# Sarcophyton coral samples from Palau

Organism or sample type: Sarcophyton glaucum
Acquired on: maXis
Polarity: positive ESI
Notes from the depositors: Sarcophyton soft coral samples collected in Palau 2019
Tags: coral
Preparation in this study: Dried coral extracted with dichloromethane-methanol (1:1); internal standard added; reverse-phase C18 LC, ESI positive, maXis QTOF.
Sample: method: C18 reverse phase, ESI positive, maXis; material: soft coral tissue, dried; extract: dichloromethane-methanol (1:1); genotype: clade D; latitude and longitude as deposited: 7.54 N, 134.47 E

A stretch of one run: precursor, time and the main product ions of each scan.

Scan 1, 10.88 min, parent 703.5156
97.0696 | 2
322.1563 | 1
355.1754 | 2
409.3758 | 1
434.2820 | 2
479.2569 | 2
480.2646 | 1
591.3817 | 13
592.3893 | 6
700.5465 | 2
701.4772 | 3
701.5386 | 6
701.6562 | 1
703.5143 | 100

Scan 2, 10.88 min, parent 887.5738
531.2372 | 14
549.2517 | 6
559.2332 | 9
591.2598 | 100
592.2620 | 43
593.2767 | 10
608.2642 | 14
609.2708 | 49
610.2738 | 18
820.6343 | 10
869.5544 | 12
870.5586 | 7
885.6561 | 6
887.5754 | 36

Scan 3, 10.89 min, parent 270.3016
83.0533 | 2
85.0681 | 2
100.0831 | 2
119.0579 | 4
121.0687 | 2
133.0744 | 2
158.1666 | 2
184.1869 | 6
186.2006 | 34
187.2062 | 4
226.2367 | 18
227.2417 | 3
230.1267 | 2
270.3011 | 100

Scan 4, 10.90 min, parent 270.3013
83.0527 | 2
102.0974 | 2
105.0410 | 2
145.0746 | 2
157.0804 | 2
184.1855 | 3
185.1109 | 2
186.2005 | 26
187.2078 | 3
226.2383 | 12
227.2340 | 3
254.2309 | 2
268.2484 | 2
270.3007 | 100

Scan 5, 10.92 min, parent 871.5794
104.0770 | 92
132.0748 | 17
533.2587 | 33
592.2607 | 46
593.2763 | 100
594.2829 | 17
803.6096 | 19
811.4711 | 15
867.6357 | 16
868.6195 | 16
868.7215 | 15
869.6550 | 43
869.7216 | 14
871.5826 | 70

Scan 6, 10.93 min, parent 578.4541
196.0742 | 100
197.0775 | 9
210.0904 | 2
578.4520 | 58

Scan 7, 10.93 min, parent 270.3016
69.0326 | 2
83.0526 | 2
102.0954 | 3
121.0698 | 3
145.0770 | 2
148.0617 | 2
184.1913 | 3
186.2012 | 43
187.2005 | 4
226.2337 | 15
227.2419 | 2
230.1017 | 2
268.2484 | 5
270.3009 | 100

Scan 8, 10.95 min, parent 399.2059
101.0399 | 6
117.9367 | 5
197.0566 | 5
209.0622 | 5
251.1099 | 6
339.1866 | 5
340.1865 | 15
341.1966 | 7
399.2060 | 100

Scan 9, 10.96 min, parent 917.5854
503.2384 | 10
552.2726 | 16
565.2412 | 15
579.2592 | 39
580.2629 | 19
607.2523 | 35
608.2575 | 12
639.2819 | 71
640.2834 | 31
641.2867 | 9
885.5580 | 49
886.5608 | 34
887.5621 | 9
917.5851 | 100

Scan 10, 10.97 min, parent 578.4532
93.0358 | 3
123.0135 | 3
147.0898 | 3
196.0744 | 100
197.0772 | 9
276.2200 | 4
282.2711 | 3
296.3162 | 5
325.2000 | 5
575.3705 | 5
575.4659 | 5
576.4531 | 3
576.5649 | 4
578.4536 | 55

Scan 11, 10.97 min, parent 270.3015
81.0387 | 3
83.0512 | 5
85.0664 | 4
102.0970 | 2
159.0949 | 3
184.1895 | 3
186.0900 | 2
186.1998 | 35
226.2350 | 13
227.2379 | 3
254.2296 | 2
270.3003 | 100

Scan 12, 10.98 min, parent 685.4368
682.5975 | 1
685.4368 | 100

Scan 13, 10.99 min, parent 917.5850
503.2395 | 10
552.2693 | 14
565.2445 | 15
579.2595 | 44
580.2632 | 22
607.2540 | 28
608.2562 | 12
639.2812 | 77
640.2848 | 35
799.5550 | 9
885.5575 | 45
886.5610 | 29
887.5630 | 9
917.5847 | 100

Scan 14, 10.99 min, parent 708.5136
439.1976 | 12
440.1996 | 4
495.2617 | 86
496.2664 | 24
497.2689 | 5
551.3269 | 97
552.3303 | 37
553.3328 | 7
607.3906 | 100
608.3931 | 49
609.3964 | 10
663.4538 | 78
664.4577 | 38
665.4629 | 10

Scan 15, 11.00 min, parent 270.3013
102.0958 | 3
105.0404 | 3
107.0558 | 2
119.0566 | 3
142.1299 | 2
171.0947 | 2
172.0998 | 2
186.2012 | 29
187.2065 | 3
226.2357 | 13
227.2410 | 2
254.2298 | 2
268.2455 | 2
270.3010 | 100

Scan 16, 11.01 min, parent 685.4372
685.4373 | 100

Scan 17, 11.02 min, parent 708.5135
439.1972 | 17
495.2625 | 78
496.2657 | 25
497.2676 | 4
551.3265 | 100
552.3307 | 36
553.3349 | 6
607.3904 | 95
608.3948 | 43
609.3965 | 8
663.4539 | 80
664.4583 | 41
665.4597 | 7
708.5139 | 4

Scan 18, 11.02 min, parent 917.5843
521.2510 | 11
552.2723 | 20
565.2450 | 13
579.2574 | 47
580.2589 | 16
593.2349 | 21
607.2540 | 33
639.2845 | 80
640.2866 | 41
643.2756 | 31
685.4321 | 13
885.5555 | 30
886.5635 | 19
917.5839 | 100

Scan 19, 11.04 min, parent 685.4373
685.4372 | 100

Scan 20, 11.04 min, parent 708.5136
439.1977 | 14
495.2621 | 86
496.2658 | 27
497.2694 | 5
551.3266 | 99
552.3301 | 41
553.3351 | 7
607.3905 | 100
608.3936 | 46
609.3965 | 7
663.4537 | 74
664.4578 | 38
665.4614 | 9
708.5162 | 4

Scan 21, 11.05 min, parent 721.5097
104.0762 | 2
439.1991 | 2
495.2621 | 10
496.2714 | 2
551.3276 | 11
552.3278 | 4
607.3912 | 8
608.3911 | 4
663.4534 | 5
664.4614 | 3
685.4371 | 100
686.4420 | 4
718.6016 | 5
719.6007 | 4

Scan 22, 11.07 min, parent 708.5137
439.1958 | 16
440.1981 | 6
495.2614 | 92
496.2648 | 34
551.3265 | 100
552.3296 | 38
553.3345 | 7
607.3915 | 88
608.3932 | 34
609.3964 | 9
639.4969 | 7
663.4555 | 66
664.4580 | 29
665.4640 | 6

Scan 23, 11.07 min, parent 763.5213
95.0482 | 4
101.0396 | 100
102.0431 | 10
102.0964 | 20
179.1204 | 5
184.0529 | 5
196.0772 | 15
231.1906 | 4
377.2181 | 4
707.4944 | 4
759.5692 | 7
760.5847 | 24
760.6480 | 37
761.6516 | 25

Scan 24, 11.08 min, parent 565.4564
161.1072 | 11
173.1165 | 6
185.1112 | 6
213.1420 | 9
269.2108 | 6
282.2643 | 10
291.1933 | 6
307.1835 | 7
309.2059 | 100
310.2138 | 19
311.2106 | 6
562.5336 | 14
563.4423 | 32
565.4564 | 54

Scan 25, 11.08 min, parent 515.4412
181.0653 | 3
183.0437 | 2
197.0584 | 5
256.2468 | 14
257.2571 | 3
283.2461 | 6
311.2738 | 3
340.9987 | 2
500.4759 | 3
513.2963 | 3
513.3430 | 2
513.4226 | 10
513.5159 | 5
515.4388 | 100

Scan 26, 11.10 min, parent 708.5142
439.1979 | 22
495.2633 | 87
496.2643 | 31
551.3265 | 100
552.3301 | 36
607.3885 | 98
608.3949 | 46
609.4011 | 11
639.4920 | 25
640.4976 | 12
663.4542 | 76
664.4590 | 36
665.4641 | 11
705.5446 | 12

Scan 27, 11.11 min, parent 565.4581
109.0706 | 8
137.0721 | 8
282.2612 | 13
307.1925 | 11
309.2113 | 17
310.2978 | 8
335.2456 | 9
561.5349 | 9
562.3678 | 8
562.5252 | 52
563.3713 | 21
563.4422 | 100
563.5211 | 7
565.4526 | 39

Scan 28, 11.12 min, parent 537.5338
281.2802 | 16
282.2654 | 100
283.2689 | 26
299.2926 | 26
300.2991 | 6
537.5337 | 3

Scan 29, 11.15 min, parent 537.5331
281.2815 | 19
282.2651 | 100
283.2681 | 20
284.2738 | 2
299.2921 | 18
300.2924 | 3
537.5274 | 3

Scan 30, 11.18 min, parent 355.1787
107.0546 | 6
223.0758 | 8
310.3429 | 6
337.1684 | 5
355.1773 | 100

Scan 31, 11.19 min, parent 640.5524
84.9947 | 24
99.0120 | 3
144.0774 | 6
147.0901 | 3
171.0442 | 3
195.1559 | 5
285.2654 | 4
295.1779 | 3
297.1933 | 21
298.1937 | 3
310.3013 | 6
637.3538 | 3
638.5355 | 43
640.5520 | 100

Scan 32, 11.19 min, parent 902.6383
593.2395 | 5
625.2673 | 3
834.6464 | 100
835.6497 | 52
836.6531 | 13
837.6516 | 3
856.6306 | 3
857.6342 | 2
899.6747 | 3
900.6810 | 2

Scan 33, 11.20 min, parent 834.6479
831.6369 | 1
834.6483 | 100

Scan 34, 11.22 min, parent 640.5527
84.9943 | 23
95.0538 | 5
109.0719 | 5
112.0465 | 4
144.0744 | 5
151.1237 | 4
195.1547 | 9
267.2488 | 4
297.1939 | 18
310.3008 | 4
637.4808 | 4
637.5327 | 4
638.5302 | 34
640.5507 | 100

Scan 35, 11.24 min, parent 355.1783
109.0356 | 6
161.0721 | 4
163.0892 | 4
285.1734 | 5
295.1360 | 5
353.1646 | 7
355.1795 | 100

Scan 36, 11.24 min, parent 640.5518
84.9952 | 17
144.0767 | 9
147.0947 | 4
177.1432 | 8
195.1554 | 7
261.0937 | 5
295.1743 | 7
297.1945 | 23
298.1982 | 5
310.2960 | 4
580.4976 | 5
637.5131 | 5
638.5314 | 30
640.5516 | 100

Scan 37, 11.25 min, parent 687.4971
279.1069 | 100
280.1096 | 16
685.4384 | 41
685.5366 | 2
687.4988 | 77

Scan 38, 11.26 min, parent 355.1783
149.0711 | 4
163.0443 | 4
200.1036 | 6
353.1891 | 4
355.1782 | 100

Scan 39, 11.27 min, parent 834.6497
128.1152 | 2
210.1674 | 2
224.1867 | 1
226.9299 | 2
371.1690 | 2
373.1854 | 2
577.4171 | 2
706.6268 | 2
765.6190 | 2
820.6389 | 2
830.6334 | 2
831.6251 | 8
832.6271 | 5
834.6456 | 100

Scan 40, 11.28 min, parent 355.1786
181.0622 | 5
195.0854 | 4
223.0742 | 8
353.1462 | 6
355.1766 | 100

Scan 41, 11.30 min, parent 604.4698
151.0858 | 2
179.1196 | 2
196.0741 | 100
197.0767 | 8
222.0917 | 4
601.4922 | 10
601.5688 | 3
602.4802 | 6
604.4692 | 79

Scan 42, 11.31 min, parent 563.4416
95.0537 | 2
105.0409 | 2
252.2547 | 7
264.2537 | 43
265.2560 | 7
282.2644 | 11
307.1940 | 8
308.1922 | 4
309.2063 | 15
310.3033 | 2
560.5189 | 23
561.4791 | 2
561.5204 | 7
563.4420 | 100

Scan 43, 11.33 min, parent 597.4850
123.0150 | 3
231.0811 | 3
283.2521 | 3
295.1051 | 3
311.2924 | 3
312.3136 | 3
341.2325 | 3
565.4448 | 3
566.4686 | 4
567.4667 | 4
594.5460 | 6
595.2925 | 7
595.4646 | 13
597.4850 | 100

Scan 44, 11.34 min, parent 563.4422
107.0556 | 2
121.0721 | 2
175.0964 | 1
252.2531 | 1
264.2542 | 7
265.2641 | 1
282.2626 | 2
307.1922 | 9
308.1961 | 2
309.2080 | 3
560.5176 | 10
561.3897 | 3
561.5205 | 4
563.4421 | 100

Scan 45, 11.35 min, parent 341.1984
134.9807 | 6
146.9773 | 6
191.0834 | 7
206.9993 | 6
339.1799 | 21
341.1973 | 100

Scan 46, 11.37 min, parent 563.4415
105.0400 | 6
158.9402 | 7
264.2537 | 19
279.2142 | 5
282.2648 | 9
283.2679 | 6
309.2101 | 13
333.1333 | 5
560.1262 | 7
560.3801 | 8
560.5197 | 100
561.3264 | 11
561.5161 | 29
563.4413 | 81

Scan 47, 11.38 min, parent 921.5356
583.2097 | 7
593.1946 | 6
625.2225 | 100
626.2236 | 43
627.2192 | 37
628.2204 | 13
642.2248 | 9
643.2332 | 39
644.2360 | 19
645.2302 | 15
646.2324 | 5
903.5199 | 12
904.5286 | 9
921.5330 | 12

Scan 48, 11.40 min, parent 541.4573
165.0720 | 1
221.0952 | 1
231.0810 | 1
249.1307 | 2
256.2493 | 3
264.2534 | 2
282.2741 | 1
283.2552 | 1
284.2783 | 2
300.3157 | 2
311.2854 | 1
539.3582 | 1
539.4422 | 1
541.4579 | 100

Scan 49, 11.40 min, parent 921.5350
583.2106 | 6
593.1973 | 9
625.2217 | 100
626.2231 | 40
627.2183 | 38
628.2261 | 14
642.2252 | 9
643.2297 | 39
644.2322 | 16
645.2286 | 15
646.2269 | 7
903.5191 | 12
904.5258 | 9
921.5392 | 9

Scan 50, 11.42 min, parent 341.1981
93.0373 | 6
163.0505 | 5
193.0560 | 7
252.1527 | 6
339.1782 | 21
341.1997 | 100

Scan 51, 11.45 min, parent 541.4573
223.0723 | 1
235.1179 | 1
256.2464 | 2
282.2714 | 2
295.1382 | 1
300.3143 | 1
311.2848 | 2
339.1750 | 1
367.1606 | 1
499.2700 | 1
538.2967 | 1
539.2581 | 1
539.3099 | 3
541.4559 | 100

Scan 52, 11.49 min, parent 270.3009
83.0509 | 8
96.9981 | 2
109.0695 | 2
148.0621 | 2
184.1806 | 5
186.1997 | 35
187.2003 | 3
226.2356 | 16
227.1137 | 2
227.2410 | 4
268.2496 | 5
270.3011 | 100

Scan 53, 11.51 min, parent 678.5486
123.0126 | 2
358.2991 | 18
359.3013 | 3
360.3171 | 3
422.3004 | 49
423.3032 | 13
424.2997 | 3
447.3009 | 3
614.5476 | 23
615.5520 | 10
675.5204 | 16
675.5943 | 2
676.5212 | 10
678.5490 | 100

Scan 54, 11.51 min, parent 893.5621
539.2399 | 100
540.2419 | 34
541.2477 | 8
583.2299 | 2
614.2480 | 3
615.2548 | 17
616.2606 | 6
893.5604 | 25

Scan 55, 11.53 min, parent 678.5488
136.0441 | 2
206.1318 | 2
358.2996 | 19
359.3011 | 6
422.3009 | 54
423.3020 | 13
424.3030 | 3
614.5479 | 27
615.5535 | 10
675.5202 | 13
675.5811 | 3
676.5161 | 5
676.5944 | 2
678.5477 | 100

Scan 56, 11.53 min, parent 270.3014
59.0113 | 2
86.0622 | 2
102.0966 | 5
111.0948 | 1
114.0962 | 2
128.1157 | 2
157.0752 | 2
184.1827 | 2
186.2006 | 31
226.2357 | 16
227.2382 | 6
254.2318 | 2
268.1361 | 2
270.3016 | 100

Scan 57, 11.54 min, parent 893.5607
538.2368 | 2
539.2396 | 100
540.2426 | 36
541.2437 | 8
570.2569 | 2
583.2319 | 4
614.2424 | 3
615.2582 | 26
616.2595 | 5
891.6790 | 3
893.5624 | 31

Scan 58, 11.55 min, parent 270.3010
100.0453 | 2
102.0957 | 3
107.0536 | 2
184.1838 | 4
186.2003 | 32
226.2347 | 14
270.3005 | 100

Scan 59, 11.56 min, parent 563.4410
107.0532 | 3
133.0726 | 3
163.0862 | 2
282.2693 | 2
304.2485 | 10
307.1924 | 7
310.3080 | 3
332.2816 | 2
333.2965 | 2
560.5106 | 25
561.3479 | 5
561.3832 | 5
561.5075 | 11
563.4424 | 100

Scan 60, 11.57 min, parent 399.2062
123.0540 | 8
157.0729 | 7
175.0515 | 6
181.0715 | 5
197.0576 | 5
339.1801 | 12
340.1830 | 7
341.1965 | 6
358.1959 | 7
397.1903 | 10
399.2056 | 100

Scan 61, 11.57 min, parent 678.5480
293.1197 | 8
331.2532 | 7
351.1670 | 5
357.1904 | 6
358.3011 | 8
360.3257 | 6
422.3004 | 61
423.3038 | 15
614.5469 | 25
615.5390 | 9
675.5244 | 6
676.5191 | 8
676.5623 | 6
678.5489 | 100

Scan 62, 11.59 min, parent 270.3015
69.0336 | 2
83.0509 | 3
85.0666 | 2
102.0977 | 3
184.1869 | 2
186.2016 | 33
187.2003 | 3
211.0784 | 3
226.2358 | 25
227.2404 | 5
230.1250 | 3
268.2495 | 5
270.3010 | 100

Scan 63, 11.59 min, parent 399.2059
113.0646 | 5
145.0770 | 4
197.0650 | 4
339.1812 | 7
341.2006 | 6
397.1738 | 4
397.2329 | 5
397.2790 | 8
399.2049 | 100

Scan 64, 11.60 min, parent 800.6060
104.0765 | 15
132.0747 | 8
184.0508 | 6
325.1286 | 3
337.1683 | 2
338.1754 | 15
339.1732 | 3
355.1763 | 12
731.5692 | 3
738.5012 | 2
797.5272 | 6
797.6452 | 6
798.5916 | 10
800.6060 | 100

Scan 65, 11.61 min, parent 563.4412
107.0560 | 2
133.0715 | 2
161.1117 | 2
199.1281 | 2
282.2649 | 3
304.2498 | 2
307.1885 | 4
310.2999 | 2
560.5143 | 11
561.1234 | 2
561.3560 | 3
561.3975 | 3
561.4967 | 7
563.4418 | 100

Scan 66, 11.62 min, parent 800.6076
104.0765 | 11
132.0760 | 7
184.0523 | 4
311.1454 | 3
325.1293 | 3
338.1760 | 35
339.1755 | 4
355.1781 | 9
452.3647 | 3
797.5341 | 3
797.6427 | 7
798.5829 | 6
798.6562 | 6
800.6063 | 100

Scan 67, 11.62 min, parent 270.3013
83.0527 | 4
95.0540 | 3
102.0964 | 5
132.9607 | 2
148.0641 | 3
158.1698 | 2
186.2000 | 32
187.2038 | 5
204.0396 | 3
226.2355 | 25
227.2403 | 4
230.1233 | 3
268.2491 | 5
270.3011 | 100

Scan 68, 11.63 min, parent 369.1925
159.0913 | 6
165.0315 | 8
177.0669 | 7
193.0619 | 5
237.0946 | 6
309.1585 | 8
367.1704 | 6
369.1930 | 100

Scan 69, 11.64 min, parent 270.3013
69.0343 | 3
83.0510 | 3
119.0547 | 2
135.0951 | 2
175.1248 | 2
184.1810 | 2
186.2007 | 39
187.2023 | 3
226.2354 | 22
227.2348 | 3
230.1223 | 3
254.2383 | 3
268.2502 | 4
270.3005 | 100

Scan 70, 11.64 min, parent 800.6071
104.0764 | 18
105.0797 | 3
132.0744 | 7
184.0519 | 5
338.1749 | 26
339.1813 | 7
355.1773 | 14
356.1815 | 3
797.5314 | 4
797.5797 | 3
797.6464 | 5
798.5894 | 9
798.6508 | 5
800.6075 | 100

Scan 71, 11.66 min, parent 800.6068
104.0765 | 19
132.0758 | 15
184.0501 | 3
187.0171 | 2
338.1743 | 14
339.1749 | 3
355.1823 | 3
371.1751 | 2
797.5325 | 6
797.5769 | 4
797.6180 | 4
797.6562 | 5
798.5917 | 7
800.6075 | 100

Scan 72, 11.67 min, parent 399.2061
120.0667 | 4
147.0932 | 4
223.0746 | 4
311.2897 | 4
379.3127 | 5
397.1797 | 7
397.2170 | 6
399.2072 | 100

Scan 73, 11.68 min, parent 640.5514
84.9953 | 16
144.0783 | 8
177.0665 | 3
177.1430 | 4
193.1397 | 3
195.1550 | 8
285.2673 | 3
297.1964 | 18
298.1970 | 5
358.2596 | 4
637.3423 | 3
637.5372 | 4
638.5374 | 31
640.5525 | 100

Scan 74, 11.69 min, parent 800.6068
104.0771 | 15
132.0754 | 8
184.0511 | 7
355.1793 | 2
371.2503 | 2
733.5568 | 2
738.5079 | 2
797.5463 | 5
797.6401 | 4
798.4753 | 2
798.5327 | 2
798.5989 | 5
798.6478 | 5
800.6076 | 100

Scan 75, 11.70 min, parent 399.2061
181.0587 | 4
197.0586 | 4
339.1791 | 6
371.2176 | 4
397.2381 | 4
397.2850 | 6
399.2053 | 100

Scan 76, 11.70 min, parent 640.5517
84.9935 | 12
99.0123 | 3
171.0465 | 4
177.1428 | 5
195.1549 | 9
267.2519 | 2
285.2636 | 4
295.1788 | 4
297.1931 | 18
298.1948 | 4
637.5460 | 3
638.3574 | 3
638.5314 | 29
640.5501 | 100

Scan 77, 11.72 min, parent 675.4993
293.1237 | 100
294.1264 | 22
296.1705 | 4
341.2002 | 3
357.2000 | 3
383.3578 | 3
384.3664 | 4
422.3044 | 6
614.5452 | 21
615.5507 | 6
672.5029 | 4
673.4942 | 4
673.5471 | 5
675.4970 | 80

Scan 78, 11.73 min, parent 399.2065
101.0391 | 13
105.0403 | 5
123.0122 | 5
255.0855 | 5
339.1800 | 8
341.1983 | 11
355.1790 | 5
357.1606 | 5
397.1893 | 6
397.3654 | 5
399.2079 | 100

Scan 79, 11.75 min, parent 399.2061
93.0374 | 4
181.0608 | 4
191.0820 | 4
211.1323 | 6
267.1041 | 4
371.1695 | 5
397.2035 | 5
399.2071 | 100

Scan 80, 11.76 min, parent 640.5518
84.9954 | 22
99.0131 | 5
117.0287 | 8
144.0760 | 6
177.1419 | 6
195.1521 | 7
223.0699 | 4
267.2535 | 9
295.1766 | 7
297.1911 | 21
298.1948 | 4
356.3395 | 5
638.5363 | 30
640.5511 | 100

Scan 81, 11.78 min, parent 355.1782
221.1022 | 4
223.0794 | 6
300.3114 | 6
337.1680 | 4
353.1580 | 11
355.1783 | 100

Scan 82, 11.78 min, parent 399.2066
71.0118 | 4
91.0215 | 4
177.0303 | 4
373.1967 | 6
397.1922 | 9
399.2067 | 100

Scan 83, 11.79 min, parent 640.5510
84.9948 | 20
135.0512 | 3
144.0745 | 5
195.1540 | 6
237.0929 | 4
285.2666 | 8
295.1787 | 5
297.1917 | 22
356.2722 | 3
356.3459 | 4
637.3900 | 3
638.3599 | 3
638.5314 | 35
640.5526 | 100

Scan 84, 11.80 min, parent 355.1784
217.0617 | 6
223.0767 | 5
295.1364 | 6
297.1554 | 5
311.3406 | 5
353.1571 | 8
355.1808 | 100

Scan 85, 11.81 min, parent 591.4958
97.0710 | 2
237.0943 | 3
262.2377 | 3
310.3055 | 2
321.2340 | 2
335.2450 | 47
336.2497 | 8
337.2498 | 4
363.2764 | 10
389.1906 | 3
588.5512 | 12
589.3957 | 6
589.5551 | 5
591.4952 | 100

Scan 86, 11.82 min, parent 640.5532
84.9950 | 14
99.0134 | 7
137.0272 | 3
195.1527 | 5
261.0923 | 6
267.2520 | 4
275.1107 | 3
297.1922 | 26
298.1971 | 3
311.1327 | 3
358.2647 | 3
637.5424 | 4
638.5356 | 32
640.5530 | 100

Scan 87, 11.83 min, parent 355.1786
167.9697 | 5
295.1338 | 5
339.2186 | 5
353.1632 | 7
355.1781 | 100

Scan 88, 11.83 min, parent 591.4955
177.0661 | 2
251.1060 | 2
297.1171 | 2
335.2456 | 54
336.2489 | 11
337.2543 | 3
338.3380 | 2
363.2766 | 3
417.3012 | 2
588.5533 | 10
589.4077 | 7
589.5113 | 2
589.5522 | 4
591.4946 | 100

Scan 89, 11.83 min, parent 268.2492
142.1323 | 13
184.1822 | 14
186.2006 | 99
211.1047 | 10
226.2352 | 100
227.2383 | 13
268.2483 | 11

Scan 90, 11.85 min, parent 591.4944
123.0142 | 1
181.0602 | 2
209.0581 | 2
249.0959 | 1
323.1554 | 2
335.2441 | 48
336.2519 | 9
355.1907 | 1
532.5394 | 2
587.5447 | 2
588.5538 | 11
589.4047 | 5
589.5542 | 5
591.4947 | 100

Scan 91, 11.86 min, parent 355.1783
69.0339 | 6
165.0300 | 5
209.0556 | 7
310.3420 | 6
353.1709 | 9
355.1776 | 100
